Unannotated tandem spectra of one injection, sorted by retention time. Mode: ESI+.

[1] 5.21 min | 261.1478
#Peak m/z  Int.
98.9757  10000
99.9780  1131
140.0020  3504
141.0070  2089
158.9977  1743
159.0323  2852
160.0336  954
160.0460  477
201.0237  1069
201.0612  1069
201.1172  1069
220.0632  746
220.0852  373

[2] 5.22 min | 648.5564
#Peak m/z  Int.
175.1490  287
209.1348  282
319.2360  523
337.2474  347
337.2628  640
355.2642  8760
373.2764  8823
391.2845  10000
507.4475  977
613.4800  510
613.5143  805
631.4423  272
631.5312  1672
648.5490  5234

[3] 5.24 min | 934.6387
#Peak m/z  Int.
415.1768  358
471.2399  519
527.2990  779
581.2356  392
619.2902  285
637.2980  704
639.4208  167
675.3552  416
693.3660  1130
731.4124  631
749.4247  1985
805.4847  520
876.5892  238
934.6398  10000

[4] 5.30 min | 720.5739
#Peak m/z  Int.
184.0725  1109
307.2424  1803
313.1451  607
325.2543  1656
335.2376  2418
353.2488  2172
371.2591  1753
427.2836  1157
445.2932  1949
463.3063  5073
616.1733  1112
685.5253  759
703.5513  10000
720.5754  9492

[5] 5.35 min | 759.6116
#Peak m/z  Int.
184.0735  7654
185.0758  911
332.2435  254
617.4452  691
617.4778  342
618.4626  3377
618.5359  445
700.4797  289
701.5580  10000

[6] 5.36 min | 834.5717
#Peak m/z  Int.
227.1789  118
239.2374  114
293.2282  444
311.2372  858
313.2745  5127
385.2749  966
489.3069  686
561.3041  536
623.5061  546
641.5141  1937
649.5180  1429
799.5425  123
817.5502  202
834.5721  10000

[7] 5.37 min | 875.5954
#Peak m/z  Int.
184.0732  2470
413.2716  868
575.5042  4203
576.5078  8185
577.5195  3216
578.5222  5956
601.5204  3877
602.5248  7777
604.5434  1204
692.4723  1183
701.5609  10000
816.4601  1234
858.7569  1195
875.6069  5014

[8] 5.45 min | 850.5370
#Peak m/z  Int.
184.0715  159
551.5003  322
576.4943  53
577.5133  964
579.5256  54
649.5169  94
649.5460  51
650.5206  1146
667.4667  1172
791.4570  1393
832.5859  436
833.5522  613
847.8354  59
850.5377  10000

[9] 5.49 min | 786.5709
#Peak m/z  Int.
184.0731  312
313.2735  1049
337.2727  960
513.3065  240
575.5015  1952
593.5095  334
601.5129  828
645.4868  10000

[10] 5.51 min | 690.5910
#Peak m/z  Int.
125.0002  274
184.0732  10000
185.0764  2269
672.5561  450
688.3679  214

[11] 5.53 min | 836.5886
#Peak m/z  Int.
184.0736  1117
339.2883  348
643.5308  454
651.5302  1068
778.5382  10000
836.5853  5215

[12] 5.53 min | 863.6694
#Peak m/z  Int.
184.0735  1327
689.5602  2113
804.5573  688
805.5594  10000
863.6574  3816

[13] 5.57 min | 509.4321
#Peak m/z  Int.
59.0627  1826
165.0890  241
177.0911  277
262.2521  186
263.2536  634
301.1391  289
373.2963  201
391.3208  227
409.3328  485
451.3743  1450
491.4637  855
492.2496  185
492.4157  301
509.4317  10000

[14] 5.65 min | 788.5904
#Peak m/z  Int.
184.0730  1552
647.5010  1213
730.5382  10000
788.5926  3567

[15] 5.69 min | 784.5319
#Peak m/z  Int.
164.0086  338
184.0733  6021
185.0769  1797
186.0776  1546
187.0803  328
219.1742  2169
313.2733  776
341.3054  316
599.5024  10000
621.4900  655
625.5176  970
643.4711  5652
741.4474  2833
766.5386  1664

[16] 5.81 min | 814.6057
#Peak m/z  Int.
184.0724  1281
672.5044  247
673.5090  1996
756.5524  10000

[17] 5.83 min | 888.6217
#Peak m/z  Int.
184.0725  933
341.3043  248
627.5345  637
628.5380  3950
830.5699  10000
888.6107  2795

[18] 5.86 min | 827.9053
#Peak m/z  Int.
146.9810  352
184.0733  3608
185.0769  505
623.5070  773
644.4777  374
645.4819  10000
769.4802  9775
782.5796  249
806.5532  732
806.5892  295
807.5765  1854
808.5740  600
809.5876  6155
810.6132  417

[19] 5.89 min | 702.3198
#Peak m/z  Int.
183.1182  290
184.0728  10000
185.0826  438
281.0535  720
573.4973  772
667.5067  555
667.5330  3144
685.5675  2249
685.5922  843

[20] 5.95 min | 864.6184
#Peak m/z  Int.
184.0733  1077
806.5683  10000
864.6226  1769

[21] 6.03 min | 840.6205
#Peak m/z  Int.
184.0732  1155
655.5566  230
782.5710  10000
840.6187  2478

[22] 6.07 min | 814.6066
#Peak m/z  Int.
184.0726  1101
342.3095  237
627.5381  578
628.5382  967
629.5400  4014
673.5175  5068
756.5485  414
806.5696  10000

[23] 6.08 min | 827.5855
#Peak m/z  Int.
86.0600  317
184.0725  607
341.3057  437
627.5306  10000
628.5348  546
645.4825  527
769.4688  279
806.5643  833
810.5629  4072
827.5937  5967

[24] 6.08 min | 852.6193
#Peak m/z  Int.
184.0717  6150
283.0510  1449
355.0794  2319
357.0502  930
373.0989  2773
445.1292  779
627.5187  1233
652.5452  943
667.5671  2649
794.5436  1387
794.5750  10000
807.5524  7345
807.5745  8626
807.6009  5303

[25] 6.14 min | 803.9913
#Peak m/z  Int.
124.9979  301
184.0729  8950
185.0763  542
603.5301  453
603.5543  214
621.4845  1527
628.5568  225
745.4821  1713
782.5690  7256
783.5743  10000
784.5762  5181
785.5802  223

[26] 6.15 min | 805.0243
#Peak m/z  Int.
184.0728  10000
185.0757  724
600.5121  586
621.4816  3758
622.4876  3730
645.4894  919
745.4766  2395
746.4805  5114
769.4772  1119
782.5701  6542
783.5745  2275
784.5774  2597
785.5786  1433
786.5646  426

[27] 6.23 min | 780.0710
#Peak m/z  Int.
184.0722  3781
185.0760  472
575.4976  386
597.4837  1219
721.4790  1469
758.5679  5557
759.5693  10000
760.5758  5086
761.5725  314

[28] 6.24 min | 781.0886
#Peak m/z  Int.
184.0724  10000
575.5016  1603
576.5018  2029
597.4825  2330
598.4658  1322
598.4901  4665
621.4797  1727
721.4689  1821
722.4819  7195
745.4725  1502
758.5723  8537
759.5742  3262
760.5684  2629
761.5861  1152

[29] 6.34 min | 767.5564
#Peak m/z  Int.
624.5042  2207
625.5079  1884
626.5126  10000
758.5646  250
759.5732  220

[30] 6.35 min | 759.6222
#Peak m/z  Int.
86.0971  257
124.9996  722
184.0726  10000
185.0754  3905
497.3417  266
757.1480  1031

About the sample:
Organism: Mus musculus
Run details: method: QTOF positive mode; material: liver; medium: high fat diet for 10 weeks; genotype: knockout
Project: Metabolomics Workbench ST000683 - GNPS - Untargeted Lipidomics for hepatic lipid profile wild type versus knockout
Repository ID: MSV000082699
